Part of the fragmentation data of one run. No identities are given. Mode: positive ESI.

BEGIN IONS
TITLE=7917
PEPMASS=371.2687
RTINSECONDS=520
371.2659 100
129.0580 23
101.0619 17
111.0439 13
243.1702 13
84.0855 10
57.0712 6
71.0855 6
98.9789 6
58.0672 4
60.0043 4
70.0690 4
83.0629 4
85.0898 4
91.9578 4
97.0311 4
100.0823 4
155.0854 4
END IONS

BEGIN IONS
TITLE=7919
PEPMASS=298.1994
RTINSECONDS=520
239.1202 100
193.1172 98
178.1016 27
166.1048 25
194.0988 14
165.0992 11
195.1281 7
136.0689 6
133.0773 4
148.0922 4
136.9325 4
176.0874 3
END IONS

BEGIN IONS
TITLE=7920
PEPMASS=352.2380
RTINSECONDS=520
193.1152 100
186.0257 63
239.1180 63
46.0655 48
58.0651 31
74.1018 31
123.0564 31
125.0019 31
166.1011 31
178.1129 31
240.9426 31
241.1564 31
243.0589 31
272.0753 31
279.1140 31
326.8293 31
336.2356 31
338.0290 31
END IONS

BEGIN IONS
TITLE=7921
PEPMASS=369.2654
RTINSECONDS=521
369.2655 100
84.0831 15
241.1652 11
58.0662 3
116.1106 2
128.1101 2
324.2075 1
144.1055 1
296.2048 1
258.1930 1
226.1615 1
126.0947 1
150.0948 1
70.0656 1
END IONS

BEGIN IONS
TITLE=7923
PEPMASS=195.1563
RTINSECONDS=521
45.0345 100
95.0618 40
118.9214 40
139.1285 40
159.9609 40
179.1648 40
82.0555 26
96.0716 26
98.0640 26
98.9763 26
101.0310 26
117.8938 26
124.1141 26
135.0446 26
136.0492 26
138.1258 26
149.0738 26
163.0506 26
END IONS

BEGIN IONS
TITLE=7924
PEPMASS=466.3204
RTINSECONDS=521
466.3205 100
70.0668 10
223.1409 8
345.0284 8
369.2628 8
59.0621 5
70.9648 5
72.0845 5
84.0445 5
136.0590 5
179.1121 5
186.0507 5
200.9504 5
213.0261 5
216.9929 5
237.8896 5
246.9525 5
258.8867 5
END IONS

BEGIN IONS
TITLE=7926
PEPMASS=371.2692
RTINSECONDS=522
371.2718 100
129.0582 30
84.0805 19
111.0470 18
101.0606 15
71.0868 10
243.1727 9
242.1634 6
83.0514 5
58.0672 5
85.0847 5
57.0713 5
70.0679 3
326.2043 3
73.0505 2
98.9832 2
116.1090 2
209.0997 2
END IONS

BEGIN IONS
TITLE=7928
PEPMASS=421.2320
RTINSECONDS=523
377.2449 100
289.1314 60
320.0906 60
376.2847 60
48.0718 40
70.0667 40
75.8834 40
96.0770 40
122.9051 40
130.0708 40
183.1254 40
187.2371 40
187.8568 40
214.9398 40
215.7607 40
220.9774 40
239.8638 40
241.1868 40
END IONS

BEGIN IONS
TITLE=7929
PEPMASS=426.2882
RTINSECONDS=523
136.0671 100
426.2876 33
97.0312 11
122.0792 5
123.0766 4
END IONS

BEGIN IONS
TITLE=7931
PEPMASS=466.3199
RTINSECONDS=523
466.3173 100
223.1429 6
343.0289 6
70.0679 5
368.0349 5
84.0831 4
178.0809 4
179.1139 4
200.9423 4
329.2320 4
345.0361 4
351.2612 4
369.2626 4
401.2511 4
119.0149 2
123.9184 2
125.1653 2
125.8407 2
END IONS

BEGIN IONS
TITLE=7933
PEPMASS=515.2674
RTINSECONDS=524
515.2640 100
407.8855 70
215.1481 55
256.9366 55
497.2564 55
119.8858 35
126.1436 35
133.9802 35
136.0688 35
143.0210 35
149.0137 35
150.8826 35
154.8757 35
159.0875 35
162.1456 35
164.8645 35
190.2181 35
192.1944 35
END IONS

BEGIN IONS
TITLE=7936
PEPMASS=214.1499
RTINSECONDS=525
58.0672 100
70.0655 100
84.0868 100
85.0873 100
67.0541 76
83.0654 76
43.0194 50
54.0246 50
68.9139 50
72.9376 50
76.0413 50
81.0477 50
93.0486 50
95.0630 50
96.0852 50
98.0820 50
110.0790 50
119.0531 50
END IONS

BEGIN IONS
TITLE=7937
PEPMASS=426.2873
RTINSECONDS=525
136.0670 100
426.2815 63
97.0312 23
84.0843 9
122.0745 7
123.0780 5
250.0981 5
82.1050 3
98.8937 3
111.9848 3
116.0408 3
152.1106 3
237.9239 3
272.7847 3
297.0685 3
303.9948 3
351.2529 3
369.2703 3
END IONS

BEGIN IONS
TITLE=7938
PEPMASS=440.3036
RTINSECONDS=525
440.2994 100
381.2212 39
426.2931 39
56.9301 25
65.0689 25
128.0717 25
161.8556 25
184.9211 25
200.9461 25
206.0663 25
210.1128 25
266.1568 25
285.1803 25
320.0049 25
342.8515 25
360.8390 25
387.2044 25
158.1916 13
END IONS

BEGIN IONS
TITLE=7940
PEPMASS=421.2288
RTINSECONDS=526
377.2337 100
289.1336 30
130.0723 27
231.1423 22
70.0678 15
187.1331 15
282.8474 15
288.1547 15
306.1648 15
360.2093 15
84.0856 12
112.0503 12
175.1243 12
376.2844 12
109.0786 7
110.0716 7
112.8670 7
114.0106 7
END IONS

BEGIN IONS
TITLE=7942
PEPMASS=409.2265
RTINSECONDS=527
146.1691 100
289.1790 84
72.0832 65
84.0817 56
129.1411 47
112.1128 30
202.0593 27
184.0488 27
347.2267 24
218.1078 20
409.2230 18
215.0880 17
330.1962 11
130.0691 11
226.1125 11
185.1161 10
127.1255 9
128.0574 9
END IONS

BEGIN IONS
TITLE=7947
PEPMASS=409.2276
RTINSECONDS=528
146.1675 100
289.1767 96
72.0832 67
84.0830 36
129.1412 36
202.0594 34
112.1143 28
218.1037 28
184.0469 27
347.2216 25
409.2260 24
127.1256 15
130.0707 15
142.0360 13
226.1147 11
70.0655 11
276.1515 11
98.0987 10
END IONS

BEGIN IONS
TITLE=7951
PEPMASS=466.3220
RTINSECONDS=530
466.3170 100
84.0830 6
369.2624 5
351.2531 4
126.0977 2
223.1470 2
368.0320 2
46.0645 2
54.0659 2
70.0667 2
178.0771 2
200.9422 2
296.9669 2
345.0333 2
406.9123 2
433.1073 2
457.3592 2
118.0600 1
END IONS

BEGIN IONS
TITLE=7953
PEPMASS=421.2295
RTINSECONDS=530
377.2367 100
130.0708 45
360.2068 34
289.1386 30
231.1382 29
187.1390 18
376.2874 18
243.7801 14
256.9793 14
300.9301 14
304.8705 14
311.3186 14
386.1821 14
104.9932 9
108.9378 9
109.9243 9
110.0982 9
111.9552 9
END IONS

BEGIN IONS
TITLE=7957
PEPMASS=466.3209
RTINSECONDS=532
466.3197 100
351.2528 9
84.0830 6
369.2594 4
70.0655 2
223.1405 2
240.1771 2
345.0278 2
368.0317 2
58.0661 1
118.0920 1
178.0919 1
323.2082 1
434.4886 1
280.0511 1
281.2707 1
289.1120 1
290.8782 1
END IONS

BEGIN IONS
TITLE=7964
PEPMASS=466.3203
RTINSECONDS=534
466.3206 100
351.2535 5
84.0818 4
369.2709 4
223.1367 3
240.1797 2
77.8896 1
200.9384 1
276.8318 1
343.0265 1
345.0232 1
368.0297 1
393.2739 1
289.0289 1
298.7135 1
301.8307 1
302.0773 1
306.1899 1
END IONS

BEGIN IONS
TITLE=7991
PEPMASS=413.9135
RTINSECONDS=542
70.0679 100
136.0672 40
46.0664 33
84.0457 29
115.0877 29
248.0867 22
114.0587 17
246.1007 17
247.1093 17
264.1183 17
326.2198 17
354.8527 17
396.7401 17
397.2497 17
122.0824 11
133.9948 11
137.0822 11
140.0866 11
END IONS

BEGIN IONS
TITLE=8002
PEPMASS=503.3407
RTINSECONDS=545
503.3350 100
354.0740 12
375.2354 11
169.1028 8
136.0686 7
85.0509 4
100.0781 4
110.8647 4
110.9669 4
122.0760 4
123.0764 4
131.1757 4
135.0133 4
137.1461 4
177.9306 4
178.1707 4
222.0606 4
226.1293 4
END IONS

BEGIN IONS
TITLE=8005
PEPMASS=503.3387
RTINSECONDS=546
503.3352 100
375.2438 7
100.0768 6
354.0742 6
444.2628 5
169.1047 4
60.0806 3
70.0667 3
85.9046 2
116.1483 2
126.1419 2
126.9656 2
127.1018 2
138.9725 2
142.0008 2
145.1650 2
172.1355 2
174.0065 2
END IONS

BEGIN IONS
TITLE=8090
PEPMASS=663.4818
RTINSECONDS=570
607.4223 100
428.0509 68
524.0838 50
136.0672 45
495.2934 36
551.3453 33
542.0821 32
232.0965 16
609.7556 12
78.9974 8
100.8629 8
112.1188 8
142.8395 8
147.0065 8
176.0817 8
246.9723 8
250.1029 8
290.7325 8
END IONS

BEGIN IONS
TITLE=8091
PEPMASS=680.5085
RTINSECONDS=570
663.4788 100
607.4084 50
551.3585 19
495.2965 4
584.8961 4
END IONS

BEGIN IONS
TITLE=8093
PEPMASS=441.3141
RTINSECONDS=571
441.3156 100
146.8108 21
168.9827 21
262.9823 21
273.1220 21
291.1284 21
308.7383 21
361.0883 21
378.7320 21
402.7000 21
423.4061 21
436.1817 21
138.8486 11
142.9826 11
146.1593 11
150.8103 11
167.1026 11
173.0775 11
END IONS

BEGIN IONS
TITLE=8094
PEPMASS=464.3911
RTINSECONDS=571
343.0268 100
46.0665 95
169.1362 57
431.1071 57
50.9883 38
73.0495 38
81.0770 38
148.0701 38
149.0311 38
223.0635 38
341.0359 38
342.0358 38
345.1018 38
361.0482 38
447.1271 38
167.8174 20
171.1012 20
184.2113 20
END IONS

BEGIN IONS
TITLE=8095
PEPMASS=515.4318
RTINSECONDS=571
143.0178 100
89.0077 12
115.0230 12
117.9275 12
164.0915 12
264.0340 12
335.7079 12
408.8744 12
424.8156 12
432.1961 12
437.3624 12
154.0881 6
158.8839 6
161.0346 6
180.2275 6
183.9615 6
184.8470 6
185.1299 6
END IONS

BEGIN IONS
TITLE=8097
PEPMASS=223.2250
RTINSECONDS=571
88.0227 100
134.0308 32
149.0311 27
45.0336 8
66.0283 8
74.0619 8
95.0619 8
98.9764 8
123.0924 8
138.9679 8
40.9660 4
55.9831 4
69.0413 4
76.0011 4
80.0263 4
89.0356 4
96.0662 4
99.9688 4
END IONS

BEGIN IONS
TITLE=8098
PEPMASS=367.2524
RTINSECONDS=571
244.1691 100
176.1454 47
190.0963 20
105.0683 13
149.0276 13
229.1388 13
262.1693 13
54.9844 7
84.0278 7
86.9671 7
88.0253 7
101.0636 7
102.0564 7
124.8465 7
138.0962 7
146.9368 7
147.0816 7
148.0599 7
END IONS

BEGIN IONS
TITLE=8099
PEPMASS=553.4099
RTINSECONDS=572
313.1991 100
553.4138 44
243.1096 18
529.5262 18
535.8284 18
127.1496 9
130.9348 9
150.9692 9
152.9076 9
168.1707 9
176.8044 9
206.8908 9
213.0735 9
213.2232 9
215.9345 9
217.8967 9
231.0510 9
232.1011 9
END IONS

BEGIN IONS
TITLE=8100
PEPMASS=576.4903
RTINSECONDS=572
105.0049 100
123.0176 67
246.9373 67
531.4359 67
50.9763 33
59.0643 33
97.9375 33
101.0537 33
105.9865 33
117.0318 33
123.9921 33
127.1148 33
142.0095 33
144.1900 33
151.8944 33
161.8024 33
199.9597 33
208.1683 33
END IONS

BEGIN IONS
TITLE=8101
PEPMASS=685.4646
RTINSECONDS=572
685.4547 100
430.1068 15
155.1454 10
221.0802 10
355.0887 10
356.0798 10
386.3348 10
429.1018 10
450.0381 10
550.3566 10
638.7831 10
147.8889 5
148.0479 5
157.1526 5
166.0470 5
192.0486 5
194.1617 5
227.8196 5
END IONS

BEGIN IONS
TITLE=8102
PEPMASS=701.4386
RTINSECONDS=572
701.4345 100
685.4656 60
342.1112 40
97.0619 20
118.1030 20
153.0762 20
158.0595 20
158.8981 20
162.1995 20
177.0231 20
181.8651 20
204.7818 20
224.0385 20
225.8343 20
231.8036 20
323.0979 20
329.7146 20
330.0592 20
END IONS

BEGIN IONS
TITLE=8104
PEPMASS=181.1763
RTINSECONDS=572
98.9791 100
181.1737 20
125.1118 12
54.9896 8
136.0655 8
48.0163 4
56.9631 4
82.0567 4
83.0886 4
85.1016 4
87.9501 4
96.9981 4
97.8623 4
107.0611 4
110.0747 4
120.9607 4
121.0937 4
124.1203 4
END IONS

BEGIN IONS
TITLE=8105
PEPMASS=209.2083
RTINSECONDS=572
98.9805 100
194.1536 100
153.1421 75
193.1503 75
104.0020 50
139.0406 50
178.0997 50
181.1718 50
70.0632 25
98.1002 25
110.0732 25
117.0772 25
118.0479 25
119.0900 25
120.1183 25
136.0721 25
138.0844 25
160.1688 25
END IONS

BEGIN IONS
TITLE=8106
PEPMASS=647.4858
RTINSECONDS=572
647.4855 100
194.1555 24
209.1729 16
535.5089 16
50.0125 8
69.0599 8
126.1199 8
133.1015 8
162.2047 8
177.9403 8
179.1346 8
184.8430 8
185.8877 8
216.9866 8
257.1326 8
259.9505 8
266.0768 8
280.8305 8
END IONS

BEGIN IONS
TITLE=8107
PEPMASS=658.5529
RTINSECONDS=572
647.4855 100
497.4131 50
46.0664 25
57.0713 25
69.0260 25
99.1231 25
154.1019 25
180.9865 25
206.0484 25
222.0442 25
243.9250 25
255.2790 25
268.9616 25
295.9435 25
300.3138 25
310.0034 25
312.1351 25
342.3083 25
END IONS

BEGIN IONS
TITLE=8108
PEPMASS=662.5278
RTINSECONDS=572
662.5307 100
524.8337 67
56.9132 33
57.0405 33
79.8779 33
102.0917 33
136.0688 33
144.8149 33
149.9226 33
230.1565 33
239.8095 33
264.0793 33
339.1848 33
376.9121 33
439.2095 33
497.3880 33
505.3652 33
530.5025 33
END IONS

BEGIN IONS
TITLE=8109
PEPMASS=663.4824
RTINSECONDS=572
607.4154 100
551.3486 99
428.0596 36
136.0688 24
232.0879 24
495.2715 24
524.0870 24
542.0854 24
622.9825 24
99.9138 12
115.9698 12
140.1032 12
181.1321 12
216.2523 12
238.1410 12
275.8575 12
325.1773 12
340.1795 12
END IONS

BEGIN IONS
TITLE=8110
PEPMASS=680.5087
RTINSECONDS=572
663.4824 100
607.4154 49
551.3519 12
495.2903 4
END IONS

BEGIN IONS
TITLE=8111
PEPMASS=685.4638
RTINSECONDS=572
685.4610 100
663.4824 63
607.4293 42
430.1090 34
296.1104 17
355.0961 17
429.1099 17
551.3322 17
564.0665 17
649.7906 17
175.9717 8
190.0030 8
195.0652 8
202.8994 8
207.0139 8
208.0322 8
232.9151 8
241.2349 8
END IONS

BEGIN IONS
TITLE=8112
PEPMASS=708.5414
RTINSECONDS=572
663.4752 100
607.4119 27
708.5345 12
551.3519 6
495.2903 5
END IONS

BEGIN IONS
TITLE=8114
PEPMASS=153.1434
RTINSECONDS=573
47.9452 100
75.9863 100
79.0548 100
82.0491 100
107.0640 100
131.1147 100
136.0409 100
153.1473 100
40.9336 86
42.0379 86
46.9231 86
51.9845 86
52.8974 86
56.9323 86
57.9506 86
61.0903 86
62.0264 86
62.9106 86
END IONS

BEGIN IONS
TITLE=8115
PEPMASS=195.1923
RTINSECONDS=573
195.1928 100
139.1284 60
45.0344 20
49.9300 20
134.1185 20
138.1191 20
152.0536 20
163.0398 20
180.1782 20
193.1854 20
135.8853 17
136.9275 17
140.9679 17
141.8754 17
142.9790 17
144.0329 17
145.1804 17
145.9536 17
END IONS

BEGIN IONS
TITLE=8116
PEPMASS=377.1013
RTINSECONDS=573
257.0830 100
52.0636 50
93.0446 50
119.0900 50
129.8497 50
134.9106 50
176.9163 50
193.0995 50
198.9670 50
248.9374 50
274.8896 50
283.1859 50
287.1324 50
298.9126 50
308.0961 50
337.1096 50
346.2850 50
370.8821 50
END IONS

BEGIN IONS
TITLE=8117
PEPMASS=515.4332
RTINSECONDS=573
143.0210 100
55.0188 25
77.0916 25
85.0887 25
89.0010 25
101.0549 25
131.9658 25
145.8382 25
154.8460 25
161.0380 25
178.0547 25
190.1909 25
194.0772 25
218.8330 25
223.0862 25
227.9487 25
235.9729 25
275.2346 25
END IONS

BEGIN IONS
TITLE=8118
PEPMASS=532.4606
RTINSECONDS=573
143.0193 100
329.2345 29
55.0198 21
89.0076 16
115.0228 12
161.0326 12
69.0447 4
73.0289 4
106.9899 4
126.1499 4
147.0712 4
147.9639 4
164.2137 4
166.0051 4
281.3536 4
336.3205 4
348.1758 4
355.3160 4
END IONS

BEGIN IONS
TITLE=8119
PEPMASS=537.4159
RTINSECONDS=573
537.4164 100
281.0637 9
282.0612 9
299.3136 9
416.0463 9
143.0227 6
299.0876 6
342.0275 6
415.0608 6
519.0544 6
527.0253 6
126.8343 3
147.0678 3
148.0733 3
149.8934 3
160.8347 3
164.2047 3
169.8807 3
END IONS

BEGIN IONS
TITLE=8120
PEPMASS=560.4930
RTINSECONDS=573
537.4196 100
46.0673 48
110.0732 19
328.9108 19
108.8513 10
148.9605 10
161.0362 10
177.9834 10
184.2206 10
212.9829 10
222.0924 10
227.0669 10
231.1362 10
233.0073 10
243.0961 10
253.2711 10
268.0750 10
274.1213 10
END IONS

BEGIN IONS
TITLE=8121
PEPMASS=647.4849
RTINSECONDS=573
647.4784 100
422.7089 10
441.3120 10
582.2955 10
42.0005 5
43.9406 5
66.0282 5
112.9134 5
153.1560 5
204.1224 5
210.9940 5
214.0713 5
226.2312 5
395.2689 5
400.6574 5
406.9720 5
422.1774 5
525.1202 5
END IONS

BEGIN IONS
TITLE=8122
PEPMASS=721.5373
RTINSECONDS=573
647.4749 100
96.8846 50
617.6028 50
266.7650 25
266.9808 25
267.1531 25
270.7832 25
272.2143 25
274.8221 25
280.0844 25
280.9412 25
348.9472 25
351.3402 25
356.7267 25
359.6578 25
365.2444 25
368.8145 25
369.3437 25
END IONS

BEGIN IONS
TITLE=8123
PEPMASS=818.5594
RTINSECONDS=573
156.0831 100
82.0860 34
204.8901 34
315.9705 34
529.6516 34
584.9505 34
686.8194 34
186.8393 17
189.1922 17
203.8654 17
204.2348 17
212.8701 17
213.0424 17
219.8841 17
223.8594 17
225.0890 17
259.0562 17
259.9278 17
END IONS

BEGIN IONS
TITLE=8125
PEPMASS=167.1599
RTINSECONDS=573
81.0490 100
122.0606 100
54.9000 50
61.0134 50
62.9563 50
66.0430 50
80.0539 50
91.1122 50
94.0396 50
95.0563 50
102.0960 50
111.0574 50
120.0890 50
121.0983 50
137.0739 50
149.0806 50
111.8437 43
118.1013 43
END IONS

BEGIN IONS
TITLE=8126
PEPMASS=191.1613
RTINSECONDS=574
148.1178 100
108.9071 85
133.0951 19
120.0490 13
132.0885 13
43.0563 6
59.0534 6
99.0616 6
107.0480 6
108.0478 6
118.0708 6
121.0921 6
124.1047 6
131.0150 6
134.1071 6
148.8199 6
149.1270 6
159.1052 6
END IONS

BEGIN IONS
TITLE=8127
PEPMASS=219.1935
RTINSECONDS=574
176.1451 100
118.9214 50
128.0734 50
132.0836 50
136.9358 50
178.1259 50
54.0722 25
57.0841 25
61.0266 25
61.9368 25
63.0946 25
69.0564 25
74.9936 25
78.0956 25
84.0547 25
86.0350 25
89.0156 25
89.9381 25
END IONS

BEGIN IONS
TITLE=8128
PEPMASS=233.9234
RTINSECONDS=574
111.0455 100
155.0716 63
151.8647 46
173.0865 39
110.0732 35
101.0606 23
45.0344 18
83.0489 18
207.8782 15
113.0643 11
135.1000 11
55.0584 7
60.0272 7
62.9262 7
69.0318 7
70.0691 7
84.0805 7
89.0633 7
END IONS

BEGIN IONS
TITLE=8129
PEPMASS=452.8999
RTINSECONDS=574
338.9002 100
42.9476 50
76.0917 50
435.3479 50
125.1055 25
131.1212 25
136.9292 25
147.0116 25
156.9041 25
162.8783 25
197.1573 25
208.0930 25
209.8747 25
212.0835 25
212.9050 25
218.9120 25
234.0640 25
236.7745 25
END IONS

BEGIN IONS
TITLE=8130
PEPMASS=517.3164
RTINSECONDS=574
517.3109 100
410.6746 12
135.0429 6
144.0261 6
152.9057 6
169.1396 6
170.0987 6
180.9959 6
182.8118 6
217.2455 6
222.1322 6
237.7378 6
240.9229 6
246.1073 6
249.2368 6
253.1302 6
263.0389 6
271.0376 6
END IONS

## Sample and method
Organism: Homo sapiens
MS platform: ABI Sciex 6600 TripleTOF
Material: breast cancer cells
Genotype: wild type
Strain: MCF-7
Sample: chromatography: Reversed phase; ACQUITY UPLC BEH Amide (100 x 2.1mm,1.7um)
Data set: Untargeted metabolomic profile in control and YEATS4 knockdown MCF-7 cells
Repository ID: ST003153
